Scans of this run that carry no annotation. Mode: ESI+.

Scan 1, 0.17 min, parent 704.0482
673.915 ... 4
659.988 ... 3
646.016 ... 3
645.016 ... 16
644.925 ... 2
644.013 ... 100
643.924 ... 4
603.021 ... 2
563.785 ... 3
457.986 ... 2
456.839 ... 4
370.019 ... 4
84.902 ... 3
83.016 ... 3

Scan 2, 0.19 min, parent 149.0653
146.027 ... 47
139.976 ... 4
130.014 ... 5
128.016 ... 100
118.033 ... 12
115.963 ... 4
110.005 ... 45
105.995 ... 7
105.963 ... 9
100.017 ... 14
89.937 ... 5
88.985 ... 4
87.990 ... 6
86.984 ... 14

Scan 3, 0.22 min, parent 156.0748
156.074 ... 100
150.014 ... 5
146.027 ... 4
145.008 ... 6
139.043 ... 5
128.011 ... 8
118.906 ... 6
115.954 ... 3
112.046 ... 4
110.068 ... 81
110.004 ... 4
98.088 ... 5
96.922 ... 4

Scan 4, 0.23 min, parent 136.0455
136.045 ... 100
119.059 ... 2
119.011 ... 2
118.087 ... 2
113.051 ... 5
76.071 ... 7

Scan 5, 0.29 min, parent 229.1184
229.119 ... 100
215.994 ... 3
213.102 ... 6
196.057 ... 5
188.104 ... 4
182.088 ... 3
171.144 ... 3
169.036 ... 10
166.100 ... 7
135.946 ... 3
133.058 ... 3
132.062 ... 19
116.064 ... 5
104.996 ... 3

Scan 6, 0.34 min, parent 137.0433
137.044 ... 100
121.031 ... 6
119.046 ... 7
110.995 ... 4

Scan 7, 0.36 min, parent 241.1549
241.155 ... 100
222.100 ... 2
197.089 ... 2
196.081 ... 8
195.124 ... 1
180.102 ... 2
179.087 ... 1
178.076 ... 1
168.084 ... 3
166.069 ... 3
165.057 ... 2
147.044 ... 1
145.045 ... 1
136.071 ... 1

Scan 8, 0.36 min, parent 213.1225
213.123 ... 100
197.089 ... 10
195.112 ... 10
189.000 ... 9
179.084 ... 8
168.113 ... 5
149.068 ... 7
147.035 ... 5
136.924 ... 6
124.017 ... 5
117.029 ... 6
116.068 ... 13
107.042 ... 5
80.045 ... 5

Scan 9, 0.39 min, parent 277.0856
270.929 ... 3
262.036 ... 13
216.033 ... 5
205.086 ... 3
165.040 ... 2
164.037 ... 28
162.021 ... 3
136.073 ... 4
122.022 ... 5
115.054 ... 11
114.051 ... 100
88.040 ... 2
86.056 ... 10

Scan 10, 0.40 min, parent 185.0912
185.091 ... 100
167.081 ... 26
167.051 ... 5
164.087 ... 3
159.986 ... 3
157.071 ... 14
149.068 ... 30
137.069 ... 7
126.086 ... 3
125.067 ... 5
121.071 ... 5
119.057 ... 4
110.062 ... 3
84.043 ... 3

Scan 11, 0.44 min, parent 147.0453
147.045 ... 43
129.072 ... 2
128.067 ... 13
119.012 ... 22
104.065 ... 6
87.057 ... 4
87.040 ... 13
86.056 ... 100

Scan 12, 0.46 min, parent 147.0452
147.046 ... 31
128.070 ... 10
119.052 ... 2
119.012 ... 23
106.034 ... 2
104.066 ... 6
87.059 ... 6
87.040 ... 17
86.055 ... 100
84.075 ... 2

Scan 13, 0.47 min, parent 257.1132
257.114 ... 100
241.089 ... 2
240.086 ... 22
239.147 ... 2
216.966 ... 1
212.052 ... 2
192.062 ... 2
169.096 ... 1
165.152 ... 2
154.924 ... 1
149.018 ... 1
136.020 ... 1
125.068 ... 12
108.041 ... 1

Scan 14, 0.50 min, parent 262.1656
262.167 ... 100
242.058 ... 1
233.914 ... 1
219.089 ... 2
205.115 ... 1
197.118 ... 1
185.082 ... 4
145.047 ... 12
144.099 ... 2
132.070 ... 1
125.059 ... 1
124.073 ... 1
88.037 ... 1
85.022 ... 9

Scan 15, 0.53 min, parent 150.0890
150.091 ... 100
124.012 ... 3
122.035 ... 2
122.010 ... 3
105.030 ... 2
95.045 ... 3
89.042 ... 3

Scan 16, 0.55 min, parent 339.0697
339.068 ... 15
337.104 ... 100
337.066 ... 6
322.098 ... 6
256.069 ... 6
199.018 ... 17
167.051 ... 9
165.062 ... 8
164.043 ... 7
162.061 ... 7
162.016 ... 7
152.051 ... 10
144.097 ... 8
127.034 ... 6

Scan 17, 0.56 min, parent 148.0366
148.035 ... 100
124.026 ... 18
105.034 ... 15
103.036 ... 8
87.016 ... 9

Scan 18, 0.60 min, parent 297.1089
297.109 ... 97
252.108 ... 16
251.105 ... 79
210.107 ... 7
205.096 ... 15
190.946 ... 10
183.084 ... 8
183.027 ... 7
182.080 ... 55
166.071 ... 100
165.046 ... 23
146.017 ... 7
136.074 ... 39
135.066 ... 7

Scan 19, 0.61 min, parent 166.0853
166.085 ... 60
149.057 ... 5
131.047 ... 5
121.081 ... 6
120.078 ... 100

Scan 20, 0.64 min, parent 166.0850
166.085 ... 59
149.058 ... 5
131.047 ... 2
121.081 ... 8
120.078 ... 100

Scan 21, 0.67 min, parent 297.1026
260.050 ... 3
252.117 ... 3
252.083 ... 3
251.104 ... 11
240.055 ... 3
225.143 ... 3
183.100 ... 3
182.071 ... 3
167.073 ... 4
166.070 ... 100
165.051 ... 10
149.042 ... 9
136.072 ... 22
121.026 ... 3

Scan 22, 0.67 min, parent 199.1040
193.004 ... 22
189.024 ... 22
181.095 ... 61
177.955 ... 25
176.015 ... 22
163.086 ... 100
137.082 ... 26
135.091 ... 29
134.082 ... 29
130.048 ... 26
128.946 ... 12
127.033 ... 13
110.021 ... 16

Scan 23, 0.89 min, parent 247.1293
247.131 ... 83
202.131 ... 19
201.124 ... 100
186.068 ... 6
162.021 ... 8
157.060 ... 6
155.117 ... 15
132.099 ... 31
86.090 ... 6

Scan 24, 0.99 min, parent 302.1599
302.163 ... 100
284.061 ... 7
283.160 ... 7
275.978 ... 9
274.901 ... 7
243.084 ... 8
238.113 ... 11
197.079 ... 10
191.068 ... 6
152.077 ... 7
148.008 ... 10
127.061 ... 7
125.070 ... 9
113.053 ... 7

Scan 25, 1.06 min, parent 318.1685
318.170 ... 15
316.219 ... 25
242.056 ... 8
230.125 ... 8
229.118 ... 23
221.044 ... 9
203.126 ... 17
202.126 ... 11
201.123 ... 100
197.037 ... 12
171.081 ... 8
150.061 ... 40
149.057 ... 20
86.091 ... 10

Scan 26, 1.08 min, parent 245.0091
245.010 ... 6
229.115 ... 6
227.045 ... 3
201.124 ... 100
198.959 ... 3
191.145 ... 3
184.109 ... 4
165.054 ... 23
155.115 ... 5
133.101 ... 8
132.100 ... 62
118.083 ... 4
116.061 ... 4
86.091 ... 33

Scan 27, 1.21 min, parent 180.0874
180.086 ... 100
178.046 ... 7
168.015 ... 7
165.037 ... 8
164.984 ... 7
162.070 ... 8
157.967 ... 8
156.029 ... 16
150.009 ... 6
139.965 ... 9
138.016 ... 8
123.028 ... 5
121.023 ... 31
113.981 ... 12

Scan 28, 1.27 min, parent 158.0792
158.079 ... 24
152.997 ... 5
143.979 ... 16
134.982 ... 6
130.020 ... 7
128.948 ... 6
124.999 ... 7
121.028 ... 9
111.964 ... 10
111.002 ... 7
106.988 ... 7
98.985 ... 7
83.045 ... 100
74.948 ... 7

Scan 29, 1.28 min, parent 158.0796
158.078 ... 9
153.953 ... 4
145.028 ... 7
141.087 ... 4
141.043 ... 4
140.061 ... 5
128.949 ... 4
125.003 ... 6
116.969 ... 7
107.989 ... 4
106.988 ... 14
97.061 ... 5
88.964 ... 6
83.044 ... 100

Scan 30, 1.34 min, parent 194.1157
194.118 ... 36
179.067 ... 7
170.965 ... 5
164.939 ... 7
154.055 ... 8
153.054 ... 100
153.024 ... 6
151.088 ... 6
143.069 ... 6
141.979 ... 6
135.044 ... 8
125.056 ... 13
93.027 ... 6
91.051 ... 6

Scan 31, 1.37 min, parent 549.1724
467.873 ... 11
418.844 ... 8
390.056 ... 14
366.164 ... 7
356.039 ... 8
306.014 ... 6
246.001 ... 8
205.096 ... 100
189.069 ... 8
189.037 ... 7
188.066 ... 47
171.062 ... 8
159.077 ... 9
151.039 ... 11

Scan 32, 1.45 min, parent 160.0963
160.094 ... 71
147.030 ... 9
145.982 ... 7
145.047 ... 7
143.954 ... 7
141.951 ... 14
132.094 ... 5
131.997 ... 7
116.974 ... 7
114.086 ... 6
113.958 ... 7
86.064 ... 14
85.060 ... 84
76.033 ... 100

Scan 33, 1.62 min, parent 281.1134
263.113 ... 8
236.113 ... 12
235.108 ... 76
218.080 ... 8
192.068 ... 6
190.095 ... 6
189.102 ... 7
175.974 ... 9
174.098 ... 8
167.088 ... 16
166.083 ... 100
132.050 ... 8
121.083 ... 14
120.078 ... 51

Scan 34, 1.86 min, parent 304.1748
304.179 ... 100
302.157 ... 5
284.978 ... 4
281.095 ... 5
258.113 ... 5
240.029 ... 6
227.091 ... 5
181.049 ... 5
163.075 ... 4
143.067 ... 12
138.060 ... 5
132.101 ... 5
125.057 ... 6
85.042 ... 4

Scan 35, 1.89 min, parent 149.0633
130.000 ... 40
105.025 ... 100

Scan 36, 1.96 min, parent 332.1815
259.093 ... 4
234.957 ... 4
216.106 ... 7
215.101 ... 11
202.046 ... 4
199.021 ... 5
193.081 ... 3
188.929 ... 4
188.110 ... 4
187.106 ... 29
169.094 ... 4
150.061 ... 12
149.057 ... 100
95.082 ... 3

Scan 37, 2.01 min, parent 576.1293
417.086 ... 4
416.083 ... 19
415.083 ... 100
398.078 ... 6
397.072 ... 40
371.093 ... 5
345.115 ... 7
327.100 ... 5
272.044 ... 4
254.034 ... 15
236.024 ... 10
218.013 ... 4
210.045 ... 4
192.034 ... 5

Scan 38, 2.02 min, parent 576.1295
416.084 ... 19
415.082 ... 100
398.075 ... 8
397.073 ... 33
371.094 ... 3
345.114 ... 4
327.102 ... 4
254.033 ... 13
236.023 ... 6
218.011 ... 4
210.041 ... 4
192.033 ... 5
180.065 ... 4
174.023 ... 3

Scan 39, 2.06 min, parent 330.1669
328.215 ... 18
327.191 ... 8
312.157 ... 16
304.100 ... 8
265.115 ... 6
253.116 ... 8
197.126 ... 61
185.082 ... 7
155.070 ... 6
150.064 ... 11
149.058 ... 100
110.060 ... 7
106.046 ... 33
105.028 ... 7

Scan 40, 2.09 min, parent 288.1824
288.182 ... 100
277.079 ... 11
273.090 ... 7
252.121 ... 7
229.106 ... 13
227.202 ... 8
220.049 ... 9
183.966 ... 9
181.061 ... 8
175.107 ... 11
145.053 ... 10
141.062 ... 7
123.076 ... 8
85.059 ... 13

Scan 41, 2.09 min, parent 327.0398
325.203 ... 40
325.097 ... 32
310.023 ... 40
308.029 ... 81
279.999 ... 100
270.923 ... 42
261.027 ... 54
260.022 ... 58
258.010 ... 35
252.166 ... 42
246.106 ... 35
233.032 ... 73
150.046 ... 36
85.024 ... 62

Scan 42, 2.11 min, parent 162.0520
162.054 ... 100
159.037 ... 3
138.044 ... 5
134.054 ... 11
119.059 ... 6
117.976 ... 5

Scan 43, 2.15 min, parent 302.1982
302.195 ... 100
300.183 ... 7
298.191 ... 4
277.083 ... 5
275.148 ... 6
243.123 ... 8
241.082 ... 4
225.111 ... 16
221.135 ... 4
192.028 ... 4
141.084 ... 10
132.107 ... 6
85.026 ... 20
81.068 ... 5

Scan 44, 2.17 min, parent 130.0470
130.047 ... 100
102.051 ... 2
84.039 ... 53
83.056 ... 3

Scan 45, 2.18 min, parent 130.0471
130.047 ... 100
102.052 ... 1
85.042 ... 4
84.039 ... 49
83.053 ... 3

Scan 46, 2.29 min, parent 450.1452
390.107 ... 11
351.084 ... 15
350.081 ... 81
235.089 ... 10
234.088 ... 66
217.066 ... 36
208.074 ... 6
207.077 ... 45
184.042 ... 13
171.070 ... 8
144.009 ... 100
140.043 ... 17
113.030 ... 11
100.034 ... 8

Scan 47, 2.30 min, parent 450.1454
391.112 ... 8
390.111 ... 23
351.087 ... 13
350.082 ... 100
234.088 ... 68
217.062 ... 27
207.076 ... 54
184.042 ... 15
146.006 ... 7
145.014 ... 7
144.009 ... 88
140.042 ... 21
113.030 ... 8
101.067 ... 15

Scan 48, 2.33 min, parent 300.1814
300.184 ... 100
283.112 ... 8
240.092 ... 9
232.122 ... 15
224.097 ... 7
223.093 ... 14
145.051 ... 7
144.100 ... 17
137.095 ... 9
130.055 ... 8
121.055 ... 7
97.059 ... 12
90.050 ... 8
85.024 ... 9

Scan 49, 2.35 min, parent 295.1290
279.138 ... 7
232.096 ... 7
175.033 ... 7
166.084 ... 41
147.077 ... 17
132.005 ... 7
130.048 ... 100
129.085 ... 11
129.067 ... 15
122.065 ... 13
121.062 ... 88
120.076 ... 7
97.024 ... 7
84.037 ... 12

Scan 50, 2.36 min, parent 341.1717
341.173 ... 100
339.139 ... 3
339.113 ... 3
283.109 ... 4
282.098 ... 20
264.085 ... 14
238.106 ... 3
180.064 ... 3
167.069 ... 3
165.072 ... 3
164.069 ... 14
163.072 ... 3
162.053 ... 3
136.072 ... 14

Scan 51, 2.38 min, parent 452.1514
452.150 ... 89
332.134 ... 7
331.131 ... 23
302.169 ... 3
302.144 ... 4
301.170 ... 18
300.167 ... 100
299.161 ... 8
286.145 ... 12
285.143 ... 57
165.097 ... 6
152.088 ... 21
149.081 ... 4
136.075 ... 3

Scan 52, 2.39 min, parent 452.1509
452.150 ... 100
332.137 ... 4
331.131 ... 24
302.171 ... 4
301.169 ... 13
300.167 ... 92
299.161 ... 7
286.148 ... 8
285.143 ... 45
257.141 ... 2
165.097 ... 4
153.091 ... 4
152.088 ... 14
149.081 ... 4

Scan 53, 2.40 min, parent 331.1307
331.129 ... 36
329.191 ... 5
314.157 ... 4
271.122 ... 7
270.978 ... 4
238.096 ... 4
225.072 ... 4
209.153 ... 4
180.050 ... 4
172.051 ... 4
169.083 ... 4
150.059 ... 10
149.058 ... 100
105.027 ... 6

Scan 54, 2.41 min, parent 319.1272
319.128 ... 100
303.131 ... 6
301.129 ... 11
296.050 ... 7
282.147 ... 6
213.111 ... 8
201.106 ... 6
197.138 ... 6
191.078 ... 8
188.126 ... 7
184.077 ... 7
139.039 ... 10
129.063 ... 12
76.999 ... 6

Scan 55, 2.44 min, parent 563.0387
561.019 ... 9
530.076 ... 4
524.985 ... 5
385.074 ... 5
337.100 ... 8
295.007 ... 14
294.011 ... 10
293.167 ... 4
293.141 ... 5
293.016 ... 100
276.107 ... 5
273.035 ... 5
183.140 ... 5
179.045 ... 4

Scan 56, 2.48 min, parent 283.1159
283.117 ... 100
281.111 ... 10
277.082 ... 7
264.073 ... 10
260.960 ... 7
236.049 ... 7
231.096 ... 8
215.130 ... 8
193.046 ... 7
190.051 ... 7
185.095 ... 8
149.083 ... 10
130.067 ... 8
75.024 ... 11

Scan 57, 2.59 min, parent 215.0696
215.070 ... 100
202.087 ... 3
197.043 ... 4
192.082 ... 4
187.077 ... 13
181.087 ... 4
173.059 ... 3
170.066 ... 15
169.064 ... 85
168.056 ... 3
167.923 ... 4
141.067 ... 5
136.089 ... 3
93.065 ... 3

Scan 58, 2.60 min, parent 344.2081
344.210 ... 100
252.137 ... 6
245.067 ... 6
213.060 ... 6
191.095 ... 7
190.987 ... 7
183.110 ... 5
179.075 ... 6
175.023 ... 5
167.003 ... 5
165.092 ... 28
163.071 ... 22
137.094 ... 8
122.026 ... 10

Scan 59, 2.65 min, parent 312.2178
312.216 ... 84
297.114 ... 8
294.066 ... 7
287.050 ... 7
284.997 ... 9
263.050 ... 8
256.049 ... 7
241.078 ... 8
240.103 ... 7
219.082 ... 7
215.159 ... 9
149.057 ... 100
144.103 ... 9
109.104 ... 7

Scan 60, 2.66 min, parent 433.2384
433.236 ... 100
431.103 ... 10
391.176 ... 6
381.131 ... 8
352.816 ... 8
297.872 ... 6
275.862 ... 7
275.163 ... 8
273.039 ... 8
269.043 ... 9
257.077 ... 9
251.025 ... 9
190.050 ... 6
137.092 ... 8

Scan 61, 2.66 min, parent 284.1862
284.188 ... 100
247.138 ... 3
239.142 ... 6
226.115 ... 4
226.045 ... 3
225.110 ... 12
224.080 ... 3
197.127 ... 4
197.082 ... 4
159.069 ... 4
145.097 ... 4
123.075 ... 3
95.080 ... 3
85.022 ... 21

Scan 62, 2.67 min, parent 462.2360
462.233 ... 89
419.376 ... 8
346.096 ... 8
288.127 ... 24
287.205 ... 33
287.127 ... 32
286.207 ... 100
286.069 ... 9
268.062 ... 7
243.089 ... 8
227.126 ... 20
225.106 ... 7
86.094 ... 9
85.027 ... 9

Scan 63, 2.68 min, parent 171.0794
171.077 ... 100
167.050 ... 9
155.048 ... 5
148.064 ... 10
144.088 ... 7
143.080 ... 14
130.007 ... 28
124.084 ... 10

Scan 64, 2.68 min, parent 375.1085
227.087 ... 6
226.100 ... 23
217.087 ... 7
209.074 ... 4
181.073 ... 3
177.164 ... 3
172.083 ... 12
171.079 ... 100
159.027 ... 6
149.058 ... 10
145.061 ... 3
141.010 ... 6
121.098 ... 4
113.019 ... 4

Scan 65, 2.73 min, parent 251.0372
251.035 ... 24
234.224 ... 10
207.095 ... 11
204.106 ... 8
199.107 ... 7
198.053 ... 7
197.127 ... 9
172.082 ... 14
171.079 ... 100
161.137 ... 7
117.084 ... 8
107.084 ... 6
101.057 ... 6
95.079 ... 8

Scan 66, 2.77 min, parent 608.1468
489.119 ... 16
413.087 ... 13
412.092 ... 96
358.101 ... 9
357.098 ... 32
324.076 ... 100
315.071 ... 8
282.085 ... 9
245.066 ... 27
241.088 ... 9
236.059 ... 85
217.086 ... 45
216.036 ... 9
171.080 ... 46

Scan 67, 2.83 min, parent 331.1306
331.132 ... 100
329.215 ... 12
329.155 ... 5
299.153 ... 6
298.148 ... 8
271.158 ... 5
230.144 ... 5
170.126 ... 13
169.123 ... 16
168.114 ... 5
157.048 ... 6
149.058 ... 60
141.128 ... 13
120.077 ... 4

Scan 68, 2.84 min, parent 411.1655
411.161 ... 59
375.115 ... 9
351.138 ... 7
331.149 ... 6
273.124 ... 9
235.131 ... 100
233.119 ... 7
232.212 ... 6
232.117 ... 18
231.119 ... 15
199.024 ... 29
181.035 ... 6
171.078 ... 7
163.151 ... 5

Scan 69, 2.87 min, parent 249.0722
249.074 ... 100
240.065 ... 11
233.153 ... 6
223.132 ... 8
205.119 ... 5
203.097 ... 8
195.060 ... 7
190.125 ... 8
176.151 ... 9
171.033 ... 5
154.022 ... 5
151.111 ... 5
151.074 ... 14
143.064 ... 7

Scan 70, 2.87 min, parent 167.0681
167.069 ... 100
162.006 ... 7
149.093 ... 10
143.995 ... 5
137.035 ... 7
128.061 ... 5
125.984 ... 19
125.968 ... 8
125.068 ... 5
123.115 ... 4
121.061 ... 45
109.097 ... 5
84.957 ... 12

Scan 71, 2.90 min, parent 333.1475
333.147 ... 100
331.223 ... 7
331.131 ... 6
300.167 ... 5
272.151 ... 2
182.063 ... 51
168.102 ... 7
153.090 ... 3
152.088 ... 14
151.094 ... 7
151.070 ... 4
150.090 ... 9
150.060 ... 7
149.057 ... 30

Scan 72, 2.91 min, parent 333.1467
333.147 ... 100
331.231 ... 4
331.129 ... 10
301.174 ... 3
300.170 ... 4
299.160 ... 3
183.064 ... 8
182.062 ... 15
153.095 ... 2
152.090 ... 12
151.095 ... 5
150.091 ... 9
150.062 ... 4
149.057 ... 38

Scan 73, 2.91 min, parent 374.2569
374.252 ... 100
372.241 ... 19
348.011 ... 19
342.334 ... 11
323.130 ... 13
293.064 ... 12
283.102 ... 11
217.147 ... 10
197.098 ... 10
164.017 ... 10
153.129 ... 20
149.058 ... 27
143.106 ... 12
85.023 ... 9

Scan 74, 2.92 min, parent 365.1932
365.194 ... 100
331.223 ... 15
317.195 ... 23
313.215 ... 26
295.208 ... 21
279.060 ... 9
271.209 ... 8
269.193 ... 10
254.162 ... 9
219.090 ... 35
182.060 ... 13
171.079 ... 15
169.103 ... 8
84.076 ... 9

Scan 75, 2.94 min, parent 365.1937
365.190 ... 100
363.214 ... 28
331.235 ... 21
298.181 ... 21
296.214 ... 18
269.188 ... 17
267.167 ... 43
254.156 ... 29
253.100 ... 18
215.128 ... 23
209.120 ... 20
196.092 ... 17
182.053 ... 19
171.086 ... 38

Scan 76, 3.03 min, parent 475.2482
475.250 ... 100
454.042 ... 2
413.955 ... 1
314.234 ... 2
298.199 ... 2
259.090 ... 1
254.149 ... 1
253.146 ... 10
221.093 ... 1
169.119 ... 3
164.036 ... 4
162.113 ... 2
151.107 ... 4
85.026 ... 4

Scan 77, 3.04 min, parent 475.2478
475.248 ... 100
467.221 ... 4
379.093 ... 3
315.246 ... 3
314.238 ... 4
299.140 ... 3
297.223 ... 4
271.131 ... 3
254.151 ... 5
253.143 ... 26
164.037 ... 4
145.105 ... 3
130.085 ... 4
85.024 ... 3

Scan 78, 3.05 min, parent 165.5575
161.009 ... 25
156.054 ... 44
145.034 ... 44
131.004 ... 26
125.984 ... 100
117.051 ... 62
116.062 ... 51
100.056 ... 34
84.961 ... 37

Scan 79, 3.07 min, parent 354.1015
354.101 ... 100
297.219 ... 4
276.150 ... 4
275.151 ... 15
274.144 ... 74
271.123 ... 5
256.996 ... 4
237.126 ... 5
189.054 ... 29
186.011 ... 4
185.090 ... 4
171.075 ... 4
133.106 ... 4
115.056 ... 5

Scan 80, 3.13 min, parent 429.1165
429.119 ... 100
427.162 ... 7
411.122 ... 30
344.939 ... 5
329.072 ... 6
321.259 ... 6
300.097 ... 6
271.099 ... 6
254.087 ... 12
253.084 ... 79
205.085 ... 6
199.021 ... 14
183.098 ... 6
149.066 ... 7

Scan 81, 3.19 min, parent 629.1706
517.156 ... 8
463.094 ... 4
427.110 ... 13
426.109 ... 100
385.067 ... 5
339.096 ... 9
338.092 ... 74
287.059 ... 5
259.081 ... 50
251.078 ... 5
250.076 ... 89
232.107 ... 10
231.102 ... 33
185.096 ... 17

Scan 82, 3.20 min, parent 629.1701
517.157 ... 10
463.097 ... 6
445.078 ... 6
427.111 ... 15
426.108 ... 100
383.088 ... 6
347.091 ... 6
339.098 ... 9
338.092 ... 61
259.079 ... 40
251.074 ... 7
250.075 ... 67
231.101 ... 26
185.093 ... 20

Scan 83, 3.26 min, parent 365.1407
365.136 ... 100
347.193 ... 7
346.209 ... 9
298.992 ... 7
259.184 ... 7
255.138 ... 6
226.193 ... 9
193.100 ... 9
192.032 ... 7
191.116 ... 10
153.122 ... 7
149.020 ... 7
92.051 ... 8
76.998 ... 6

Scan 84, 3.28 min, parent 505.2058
505.207 ... 100
502.266 ... 9
443.139 ... 19
425.183 ... 8
375.045 ... 8
365.087 ... 7
333.206 ... 9
330.167 ... 7
329.176 ... 66
328.162 ... 6
295.224 ... 8
246.117 ... 7
245.123 ... 9
163.112 ... 6

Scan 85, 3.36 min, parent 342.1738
342.173 ... 100
339.255 ... 12
331.172 ... 7
297.942 ... 7
292.027 ... 7
285.098 ... 8
283.097 ... 13
277.192 ... 7
262.151 ... 7
221.102 ... 8
199.084 ... 26
186.985 ... 7
163.070 ... 23
85.016 ... 8

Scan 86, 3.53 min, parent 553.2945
553.295 ... 100
532.824 ... 1
474.998 ... 1
392.281 ... 1
377.259 ... 1
376.249 ... 1
343.263 ... 1
337.099 ... 1
332.200 ... 1
331.196 ... 4
274.109 ... 1
187.141 ... 1
173.093 ... 1
130.084 ... 1

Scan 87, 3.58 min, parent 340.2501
340.253 ... 51
338.110 ... 100
325.259 ... 7
325.047 ... 6
316.364 ... 6
279.096 ... 5
277.170 ... 6
255.965 ... 9
246.164 ... 6
236.950 ... 7
163.061 ... 7
162.109 ... 5
137.093 ... 7
81.065 ... 7

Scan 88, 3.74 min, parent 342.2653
342.267 ... 100
340.246 ... 7
340.115 ... 8
314.951 ... 6
312.974 ... 13
311.281 ... 8
283.191 ... 9
257.892 ... 8
252.025 ... 8
227.146 ... 6
163.079 ... 25
161.016 ... 7
105.028 ... 7
85.022 ... 14

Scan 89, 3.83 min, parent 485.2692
485.263 ... 34
442.912 ... 6
436.015 ... 6
427.195 ... 13
421.095 ... 6
383.045 ... 7
375.343 ... 8
366.145 ... 7
253.084 ... 6
248.180 ... 6
228.903 ... 7
197.010 ... 6
163.112 ... 20
162.111 ... 100

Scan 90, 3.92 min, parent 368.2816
368.281 ... 100
366.137 ... 28
353.175 ... 8
341.235 ... 9
340.243 ... 11
338.005 ... 6
326.039 ... 10
309.210 ... 8
286.876 ... 9
271.128 ... 8
189.166 ... 8
186.896 ... 6
183.000 ... 6
159.058 ... 7

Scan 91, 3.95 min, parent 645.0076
645.010 ... 100
641.536 ... 34
633.219 ... 30
631.687 ... 28
533.928 ... 36
506.855 ... 24
503.114 ... 24
471.019 ... 24
461.214 ... 29
396.408 ... 25
380.898 ... 23
365.135 ... 24
274.951 ... 36
118.993 ... 39

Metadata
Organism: Homo sapiens
Instrument: maXis
Material: urine
Clinical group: healthy
Project: DrugMetabolism
Repository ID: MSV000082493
